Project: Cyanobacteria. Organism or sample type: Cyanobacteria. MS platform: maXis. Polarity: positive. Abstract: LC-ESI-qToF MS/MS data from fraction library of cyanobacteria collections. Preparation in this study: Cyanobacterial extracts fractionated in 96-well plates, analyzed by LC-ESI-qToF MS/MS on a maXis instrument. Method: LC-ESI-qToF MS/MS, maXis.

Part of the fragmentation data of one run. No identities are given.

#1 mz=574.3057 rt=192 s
184.074[999]
417.214[420]
540.307[364]
241.133[343]
161.115[334]
285.168[317]
315.150[296]
556.313[296]
373.180[274]
488.241[270]
572.363[266]
281.139[249]
159.089[244]
282.121[244]
172.115[240]
268.116[240]
304.180[240]
558.114[236]

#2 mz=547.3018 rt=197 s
547.306[999]
329.163[140]
373.460[109]
537.710[101]
545.227[99]
297.157[93]
410.185[91]
183.069[89]
206.113[88]
343.181[88]
408.675[88]
524.178[88]
183.123[86]
283.201[84]
285.127[83]
395.486[81]
287.042[80]
140.070[78]

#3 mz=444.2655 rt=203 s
346.203[999]
290.172[410]
310.141[240]
173.098[223]
215.132[215]
264.168[211]
119.086[207]
441.294[207]
364.789[203]
364.189[195]
367.168[191]
339.059[187]
363.145[187]
363.255[187]
263.156[183]
285.137[183]
302.167[183]
284.113[175]

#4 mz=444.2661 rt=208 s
346.199[999]
290.172[358]
347.202[300]
428.301[63]
281.072[59]
347.276[59]
243.142[57]
305.125[57]
311.172[57]
368.107[57]
385.248[55]
288.930[54]
189.124[53]
153.090[52]
169.040[52]
348.199[51]
433.830[51]
171.010[50]

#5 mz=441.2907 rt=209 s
346.199[999]
290.173[226]
347.199[157]
140.072[79]
165.130[75]
346.994[67]
346.116[63]
138.051[62]
174.128[59]
377.104[57]
302.177[55]
179.109[54]
252.098[54]
419.109[54]
183.067[53]
184.973[53]
228.144[53]
303.143[53]

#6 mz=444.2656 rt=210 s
444.272[999]
346.200[288]
290.174[110]
347.200[82]
291.175[27]
442.225[25]
241.107[20]
432.720[20]
332.099[19]
313.148[18]
105.069[17]
150.064[17]
147.112[17]
235.070[16]
337.083[16]
119.922[15]
198.134[15]
292.078[15]

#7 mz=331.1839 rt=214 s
331.187[999]
329.173[190]
161.098[133]
187.112[128]
267.103[128]
139.075[126]
211.155[126]
225.159[122]
264.164[122]
170.962[110]
192.903[110]
128.058[106]
167.033[104]
247.021[104]
269.123[104]
296.102[102]
314.174[99]
301.143[97]

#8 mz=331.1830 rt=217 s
98.980[999]
201.135[980]
215.118[980]
155.069[963]
229.128[944]
283.108[926]
155.086[907]
199.079[888]
131.082[870]
181.110[870]
117.996[851]
135.077[851]
133.985[833]
149.015[833]
255.176[833]
273.095[833]
290.031[833]
286.978[814]

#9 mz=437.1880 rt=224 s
437.194[999]
434.289[113]
435.282[97]
165.058[66]
288.122[61]
239.088[59]
421.332[59]
225.136[58]
425.735[56]
202.129[52]
119.084[51]
346.113[50]
416.952[50]
421.242[49]
329.128[48]
400.250[48]
270.991[47]
121.101[44]

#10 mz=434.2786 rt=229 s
119.085[999]
151.043[699]
281.810[649]
137.048[612]
358.895[599]
434.282[599]
99.029[575]
355.262[575]
354.654[549]
107.085[537]
247.155[537]
282.117[537]
431.189[524]
430.243[500]
331.215[487]
165.058[475]
266.018[475]
147.061[462]

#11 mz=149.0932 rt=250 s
107.084[999]
131.084[776]
119.086[635]
132.089[534]
116.061[495]
121.099[432]
91.053[393]
149.094[383]
130.014[340]
92.059[320]
115.054[281]
130.073[276]
105.951[238]
134.105[238]
131.972[233]
123.959[223]
135.100[223]
98.082[209]

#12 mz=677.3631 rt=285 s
677.372[999]
515.317[108]
516.321[59]
675.361[40]
358.310[38]
130.122[36]
609.579[36]
421.137[32]
313.275[32]
458.290[32]
373.256[31]
286.146[31]
430.862[31]
497.937[30]
519.831[30]
378.094[29]
376.246[28]
491.215[28]

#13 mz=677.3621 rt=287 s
677.370[999]
515.319[189]
516.317[59]
474.878[55]
186.057[45]
182.075[44]
226.949[41]
420.948[41]
610.439[41]
494.020[40]
674.870[39]
564.871[38]
332.280[37]
163.070[37]
443.286[37]
675.338[36]
315.049[33]
414.270[33]

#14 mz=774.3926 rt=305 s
774.403[999]
464.166[96]
708.931[93]
396.179[88]
255.185[85]
305.065[85]
396.928[81]
601.244[78]
478.837[76]
357.045[73]
357.147[73]
417.222[72]
566.812[70]
660.359[70]
391.176[68]
418.225[68]
426.240[68]
424.077[65]

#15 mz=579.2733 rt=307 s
579.281[999]
353.265[270]
354.271[186]
314.283[123]
396.702[116]
304.951[105]
279.160[95]
515.968[93]
399.080[89]
413.258[84]
243.962[82]
249.001[81]
341.047[81]
434.273[81]
561.268[79]
420.834[75]
249.033[74]
317.179[72]

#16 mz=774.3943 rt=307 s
774.404[999]
556.300[116]
699.365[103]
734.335[93]
472.885[87]
135.003[82]
463.177[77]
555.071[77]
273.121[75]
596.778[75]
565.268[74]
217.104[72]
270.961[72]
565.306[72]
733.623[72]
602.348[71]
372.161[69]
771.371[69]

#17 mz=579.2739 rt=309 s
579.280[999]
353.265[829]
151.107[117]
159.114[115]
325.176[109]
301.251[107]
216.088[102]
521.171[102]
555.728[102]
341.057[98]
561.254[98]
209.078[92]
313.205[92]
505.314[92]
239.240[89]
243.098[87]
342.050[87]
577.292[87]

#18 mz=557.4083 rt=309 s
313.275[999]
331.284[710]
239.237[537]
332.285[194]
257.261[166]
314.279[138]
240.236[122]
465.239[113]
375.236[111]
557.413[111]
316.283[109]
332.313[99]
131.091[97]
380.322[95]
483.167[92]
467.246[90]
547.608[90]
165.166[88]

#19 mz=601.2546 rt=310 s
601.261[999]
270.985[167]
451.279[88]
477.115[80]
549.146[72]
518.752[68]
477.880[67]
345.023[65]
281.262[62]
419.818[60]
101.001[58]
143.077[58]
585.259[58]
295.195[57]
359.219[57]
413.194[57]
262.147[54]
301.202[54]

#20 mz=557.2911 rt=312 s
313.275[999]
331.282[628]
314.275[262]
239.237[229]
240.241[158]
539.287[87]
122.056[84]
333.292[83]
257.249[81]
179.181[80]
140.065[77]
557.294[77]
165.166[76]
555.335[76]
233.116[73]
228.941[71]
123.114[68]
406.189[68]

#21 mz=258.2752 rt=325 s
258.278[999]
173.103[97]
238.060[97]
219.108[88]
97.121[81]
229.993[76]
163.115[75]
205.156[75]
233.161[73]
99.078[71]
128.141[71]
72.101[68]
156.098[64]
218.008[64]
248.901[64]
178.951[61]
199.148[61]
159.112[59]

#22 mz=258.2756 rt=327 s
256.264[999]
239.038[648]
113.133[574]
99.082[521]
201.086[521]
125.098[510]
165.163[489]
223.115[478]
255.115[446]
254.988[436]
256.146[404]
201.160[393]
251.104[383]
161.081[372]
256.313[361]

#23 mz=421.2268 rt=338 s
421.233[999]
385.234[125]
384.227[104]
401.800[93]
238.104[90]
258.909[87]
146.981[84]
321.151[82]
338.136[82]
240.916[80]
196.014[77]
375.151[74]
347.150[71]
311.253[69]
221.134[66]
221.054[65]
259.165[65]
291.198[65]

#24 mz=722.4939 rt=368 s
291.228[999]
158.968[804]
226.955[701]
171.903[666]
573.731[666]
175.099[643]
705.471[643]
657.911[632]
293.184[563]
404.189[563]
705.585[517]
147.080[505]
354.860[505]
655.285[505]
237.146[494]
558.395[494]
229.158[482]
399.223[482]

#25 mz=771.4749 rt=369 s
771.485[999]
767.553[67]
768.368[59]
769.513[54]
226.949[46]
249.214[42]
273.114[41]
685.420[41]
133.083[40]
385.233[40]
543.396[40]
526.873[39]
269.963[37]
616.812[36]
734.943[36]
299.171[35]
135.002[34]
236.096[34]

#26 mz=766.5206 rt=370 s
247.203[999]
763.627[853]
766.523[678]
288.919[430]
490.847[430]
291.241[416]
496.915[416]
471.263[401]
215.967[387]
213.125[379]
198.969[365]
764.633[365]
131.068[357]
345.238[357]
183.088[350]
248.207[350]
762.627[350]
674.445[335]

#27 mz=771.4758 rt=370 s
771.482[999]
195.009[101]
768.349[57]
262.926[46]
377.234[45]
632.059[44]
680.365[43]
769.293[41]
269.175[40]
232.104[38]
174.028[37]
288.923[37]
737.346[37]
345.116[36]
375.238[36]
395.311[36]
503.315[36]
509.280[36]

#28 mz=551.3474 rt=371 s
551.349[999]
387.692[126]
410.273[126]
272.105[117]
183.061[111]
425.229[109]
301.146[107]
350.919[103]
507.911[101]
493.780[98]
107.051[94]
272.191[94]
548.805[94]
158.968[92]
475.380[90]
518.243[90]
341.234[88]
484.269[88]

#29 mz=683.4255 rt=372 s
683.435[999]
679.481[49]
227.201[25]
383.207[20]
301.147[18]
597.332[18]
130.061[18]
185.086[18]
317.115[18]
375.201[18]
647.251[18]
681.499[18]
565.784[17]
381.332[17]
507.150[17]
165.089[16]
184.075[16]
598.378[16]

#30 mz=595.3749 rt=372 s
595.379[999]
305.925[52]
256.117[51]
444.112[47]
153.090[46]
235.137[46]
299.102[44]
325.061[42]
225.103[42]
525.363[41]
593.448[41]
184.086[39]
556.347[39]
135.116[38]
259.111[38]
499.173[38]
592.446[38]
485.269[37]

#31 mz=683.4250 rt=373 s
679.484[999]
680.496[813]
681.446[466]
528.256[449]
497.321[440]
394.866[423]
617.027[415]
543.324[406]
244.130[398]
531.229[398]
681.517[398]
155.066[390]
165.120[390]
278.895[390]
327.232[373]
654.813[364]
230.141[356]
259.954[356]

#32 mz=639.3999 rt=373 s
639.409[999]
375.194[36]
199.097[32]
553.300[28]
552.038[27]
361.248[25]
467.186[25]
243.126[25]
258.141[24]
179.103[24]
350.056[24]
227.084[23]
327.228[23]
171.080[22]
265.256[22]
436.961[22]
359.219[21]
173.043[21]

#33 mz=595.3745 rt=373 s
595.381[999]
271.162[55]
315.200[48]
243.124[39]
382.234[37]
125.056[36]
423.206[33]
171.063[32]
200.097[32]
265.026[32]
591.908[32]
319.193[31]
193.141[29]
237.021[29]
170.086[28]
259.115[28]
470.242[28]
497.277[28]

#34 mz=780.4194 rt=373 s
780.430[999]
441.319[72]
718.732[67]
177.093[66]
280.942[66]
299.075[62]
313.268[62]
226.962[61]
283.128[59]
665.407[55]
583.325[53]
540.118[52]
550.790[52]
444.175[50]
611.350[50]
629.372[49]
263.945[48]
714.954[48]

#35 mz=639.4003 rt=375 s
331.222[999]
287.146[977]
635.459[920]
553.294[864]
491.921[786]
304.857[696]
636.446[685]
554.312[662]
440.830[629]
407.208[584]
627.267[584]
186.085[573]
347.161[561]
507.953[550]
510.140[550]
213.053[539]
271.147[539]
303.150[539]

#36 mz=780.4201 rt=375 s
780.431[999]
336.163[66]
459.143[64]
427.371[63]
752.441[63]
239.094[60]
303.112[59]
191.141[57]
324.986[57]
516.145[57]
419.195[55]
537.323[55]
327.113[54]
675.207[54]
182.951[52]
243.953[52]
470.245[52]
743.283[52]

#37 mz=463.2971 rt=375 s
463.302[999]
461.284[114]
147.029[100]
353.142[98]
265.065[90]
125.134[87]
257.049[87]
323.205[87]
102.040[83]
444.926[83]
135.001[81]
289.056[80]
186.082[71]
403.262[69]
417.229[69]
266.012[67]
329.081[67]
231.030[65]

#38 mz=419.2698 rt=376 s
419.276[999]
341.184[74]
227.075[56]
285.110[51]
417.229[50]
258.887[48]
416.245[48]
226.955[47]
347.184[47]
417.263[47]
125.002[45]
288.271[45]
293.983[45]
386.280[45]
224.032[43]
281.002[43]
373.307[43]
375.394[42]

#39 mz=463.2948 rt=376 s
337.164[999]
110.974[590]
153.092[579]
277.182[579]
163.151[556]
377.198[545]
199.096[522]
351.159[522]
330.918[511]
315.074[500]
215.090[477]
336.860[477]
378.183[477]
342.155[454]
348.215[454]
268.970[443]
386.233[431]
425.177[431]

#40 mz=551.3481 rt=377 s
551.355[999]
465.245[54]
199.095[22]
186.082[21]
527.283[21]
287.143[20]
531.370[19]
362.125[17]
436.258[17]
426.247[17]
526.596[16]
111.054[16]
219.085[16]
486.876[16]
155.069[15]
304.149[15]
424.196[15]
472.842[15]

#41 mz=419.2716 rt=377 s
419.276[999]
399.204[54]
223.095[50]
371.248[48]
229.155[45]
413.032[45]
361.652[44]
379.697[44]
417.255[44]
161.124[43]
386.229[43]
176.030[42]
127.035[41]
415.263[40]
416.309[40]
305.107[39]
268.132[38]
276.162[38]

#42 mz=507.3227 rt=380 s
507.330[999]
171.060[23]
155.065[15]
421.218[14]
127.035[12]
243.121[12]
174.036[11]
381.195[11]
388.183[10]
215.089[10]
422.217[10]
502.857[10]
423.223[9]
261.093[9]
421.267[9]
282.863[9]
426.774[9]
169.086[8]

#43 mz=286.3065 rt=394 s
286.310[999]
284.336[120]
248.239[96]
210.193[85]
225.094[82]
144.098[80]
160.997[78]
243.135[77]
259.149[70]
283.922[70]
203.036[68]
271.201[68]
275.247[66]
239.167[65]
220.935[63]
284.296[61]

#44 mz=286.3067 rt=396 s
286.311[999]
284.331[162]
220.930[107]
284.302[101]
241.169[95]
271.148[94]
133.113[82]
250.747[80]
247.174[76]
217.224[73]
257.249[70]
200.153[69]
222.242[69]
99.048[66]
268.264[63]
221.223[61]
123.118[60]
150.134[59]

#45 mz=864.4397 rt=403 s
864.448[999]
498.297[135]
385.208[61]
650.110[48]
617.327[43]
226.955[42]
727.357[42]
356.726[42]
386.221[42]
342.180[40]
313.268[39]
151.143[38]
201.081[38]
775.739[38]
371.118[37]
453.827[37]
573.265[37]
173.045[36]

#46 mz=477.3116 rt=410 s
477.317[999]
199.102[103]
475.216[102]
194.115[97]
123.047[82]
155.073[79]
188.077[75]
371.283[74]
382.759[74]
218.093[72]
229.040[72]
297.274[72]
350.081[72]
233.079[69]
468.766[67]
165.089[64]
390.275[64]
397.273[64]

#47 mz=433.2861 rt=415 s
433.290[999]
311.292[152]
430.381[137]
431.404[99]
139.108[86]
373.014[86]
163.003[77]
155.063[69]
407.167[68]
431.354[68]
266.151[66]
310.235[66]
414.776[65]
431.258[63]
331.065[62]
166.087[60]
319.121[59]
365.990[59]

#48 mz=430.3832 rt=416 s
430.389[999]
311.291[652]
276.149[458]
241.200[389]
121.062[381]
404.245[333]
427.251[333]
312.308[319]
271.164[312]
299.167[305]
383.858[305]
391.104[298]
411.386[298]
158.963[278]
345.172[278]
351.095[278]
226.947[270]
314.297[270]

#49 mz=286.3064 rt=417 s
286.309[999]
284.329[343]
268.304[64]
151.077[61]
158.116[57]
171.077[57]
220.941[57]
217.107[54]
167.059[52]
269.296[52]

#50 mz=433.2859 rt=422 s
433.291[999]
131.086[91]
396.378[85]
409.757[85]
316.984[82]
413.367[82]
226.948[80]
358.963[80]
311.301[78]
334.176[78]
430.308[78]
413.973[75]
159.974[74]
400.269[74]
167.061[72]
310.147[72]
133.081[71]
212.913[71]

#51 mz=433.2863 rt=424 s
433.292[999]
226.954[90]
271.105[56]
303.122[55]
430.453[53]
430.386[51]
258.067[48]
188.030[47]
330.179[46]
389.257[46]
323.963[45]
203.001[44]
207.093[43]
214.922[43]
246.083[43]
315.172[43]
358.728[43]
395.370[43]

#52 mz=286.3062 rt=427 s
284.331[999]
284.298[303]
196.194[263]
144.100[242]
183.112[237]
209.129[237]
121.101[227]
105.071[222]
146.111[222]
123.113[212]
268.299[207]
214.172[202]
236.169[187]
158.967[146]

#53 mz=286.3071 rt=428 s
286.309[999]
284.332[177]
220.934[102]
204.060[70]
209.129[67]
199.146[63]
101.005[62]
131.086[60]
196.052[59]
155.093[56]
284.136[53]
173.040[50]
158.086[48]
206.201[48]
240.153[48]
268.298[48]
111.043[47]
157.087[47]

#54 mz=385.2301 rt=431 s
298.190[999]
257.152[536]
385.235[532]
339.193[301]
299.193[211]
218.125[198]
315.195[169]
123.043[98]
261.144[93]
232.139[91]
340.194[85]
347.268[82]
181.083[81]
297.195[81]
246.161[76]
327.190[74]
177.089[73]
204.109[65]

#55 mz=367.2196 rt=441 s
367.224[999]
329.177[29]
192.016[25]
288.947[25]
340.922[24]
187.068[24]
222.251[23]
233.155[22]
141.958[21]
253.180[21]
295.917[21]
301.897[20]
327.239[20]
217.864[19]
280.902[18]
298.872[18]
330.194[18]
365.142[18]

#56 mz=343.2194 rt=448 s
131.083[999]
299.198[979]
281.185[675]
239.180[661]
109.097[648]
263.180[614]
327.229[614]
341.265[608]
239.140[547]
157.099[540]
211.120[520]
341.185[473]
253.164[385]
257.157[385]
142.133[378]
129.072[371]
261.178[365]
142.074[358]

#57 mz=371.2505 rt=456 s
371.255[999]
147.121[56]
192.077[53]
145.055[48]
309.205[47]
191.008[44]
129.055[40]
369.262[40]
154.089[37]
189.126[37]
295.883[37]
304.117[37]
232.896[36]
263.201[36]

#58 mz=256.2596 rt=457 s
254.181[999]
119.086[926]
183.956[926]
115.040[799]
215.109[799]
172.075[708]
181.117[690]
155.086[672]
189.159[672]
199.113[672]
115.055[654]
158.931[654]
198.176[636]

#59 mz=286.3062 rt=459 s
286.310[999]
284.330[110]
220.933[96]
226.970[91]
128.107[68]
284.184[68]
284.293[55]
153.124[51]

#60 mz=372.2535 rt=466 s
369.229[999]
159.119[655]
214.123[537]
349.683[526]
258.160[505]
333.696[505]
210.060[483]
238.150[483]
301.907[483]
340.166[473]
370.253[462]
288.915[451]
157.085[441]
213.128[430]
216.925[419]
169.102[408]
223.163[408]
274.013[408]

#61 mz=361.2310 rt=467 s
361.234[999]
234.159[319]
359.145[178]
205.117[156]
151.071[145]
179.102[138]
251.169[82]
343.225[79]
223.130[76]
237.041[72]
266.146[72]
275.160[72]
275.206[72]
279.146[72]
305.256[72]
232.137[71]
345.225[71]
359.104[71]

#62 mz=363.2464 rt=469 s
361.236[999]
234.159[699]
275.160[498]
363.251[491]
205.120[164]
226.955[157]
179.102[144]
346.246[118]
235.162[107]
266.154[107]
345.241[95]
263.162[76]
181.138[74]
276.165[74]
158.973[73]
151.088[68]
161.131[68]
236.171[67]

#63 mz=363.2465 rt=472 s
235.131[999]
361.235[343]
363.251[328]
223.128[286]
275.165[238]
158.960[196]
236.136[193]
175.110[146]
234.160[145]
192.107[123]
345.234[122]
346.248[120]
276.169[105]
135.037[98]
337.243[87]
117.071[85]
166.095[85]
284.334[85]

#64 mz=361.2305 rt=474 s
361.235[999]
158.963[288]
235.125[185]
359.218[163]
179.104[157]
157.122[118]
216.082[116]
209.149[112]
359.128[112]
301.212[106]
141.096[102]
205.123[102]
321.250[94]
253.097[90]
343.167[86]
302.239[82]
175.106[80]
226.955[80]

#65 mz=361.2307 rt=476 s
179.104[999]
235.127[530]
205.119[462]
158.959[424]
156.982[409]
343.226[409]
344.204[409]
97.101[394]
219.913[394]
359.253[394]
301.001[386]
124.937[363]
247.126[356]
187.107[348]
295.937[333]
300.118[333]
301.139[333]
275.164[325]

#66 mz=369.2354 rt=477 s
369.240[999]
367.217[105]
301.209[69]
285.093[67]
303.229[67]
190.167[64]
293.177[63]
328.243[60]
145.098[57]
189.041[57]
220.117[53]
149.134[52]

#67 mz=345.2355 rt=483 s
345.240[999]
143.086[128]
301.214[79]
343.225[67]
241.193[66]
249.186[65]
131.093[62]
211.151[60]
61.979[56]
226.143[56]
273.223[55]
116.061[54]
93.067[53]
156.116[53]
283.207[53]
285.880[53]
327.217[51]
109.064[50]

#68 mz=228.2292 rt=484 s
228.232[999]
131.007[120]
186.954[120]
145.930[94]
185.135[90]
222.156[88]
210.218[73]
201.894[65]
212.150[64]
197.093[62]
199.127[62]
221.089[62]
109.104[60]
128.959[60]
126.943[58]
143.995[58]
163.939[57]
146.933[56]

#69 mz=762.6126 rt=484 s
474.378[999]
524.391[799]
456.371[686]
236.148[664]
506.387[356]
458.370[346]
759.439[346]
197.974[319]
219.922[286]
475.379[275]
573.483[270]
460.362[259]
341.286[254]
438.355[254]
524.351[248]
323.172[243]
371.252[243]
155.118[238]

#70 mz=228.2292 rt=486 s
228.232[999]
163.939[61]
186.960[61]
97.099[55]
145.932[44]
65.068[42]
128.949[42]
202.947[42]
210.220[39]
111.112[33]
158.971[32]
184.137[29]
185.102[28]

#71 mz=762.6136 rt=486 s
474.378[999]
475.374[486]
506.383[360]
457.385[356]
236.148[324]
288.919[283]
525.393[274]
264.931[270]
524.392[265]
144.103[238]
378.224[234]
247.098[229]
583.231[216]
239.084[212]
437.201[207]
473.330[207]
226.951[202]
424.884[202]

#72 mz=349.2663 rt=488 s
347.253[999]
227.188[893]
330.274[817]
131.086[772]
331.272[727]
209.187[681]
309.387[681]
269.237[621]
347.224[621]
300.912[605]
145.105[590]
159.114[575]
205.153[575]
161.093[560]
179.175[560]
153.148[545]
334.274[530]
347.183[484]

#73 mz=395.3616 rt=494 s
395.364[999]
393.210[594]
241.190[179]
173.132[157]
139.145[149]
199.148[135]
95.088[123]
133.102[117]
362.208[115]
255.211[109]
315.301[107]
325.071[105]
161.135[103]
250.190[103]
204.977[101]
106.071[99]
147.118[97]
271.151[97]

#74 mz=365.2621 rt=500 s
263.161[999]
365.266[915]
264.165[262]
347.255[182]
222.158[164]
149.094[160]
251.158[98]
193.117[75]
165.089[67]
237.144[66]
324.287[60]
221.152[56]
235.131[49]
277.185[46]
226.950[42]
348.256[40]
167.076[36]
179.100[36]
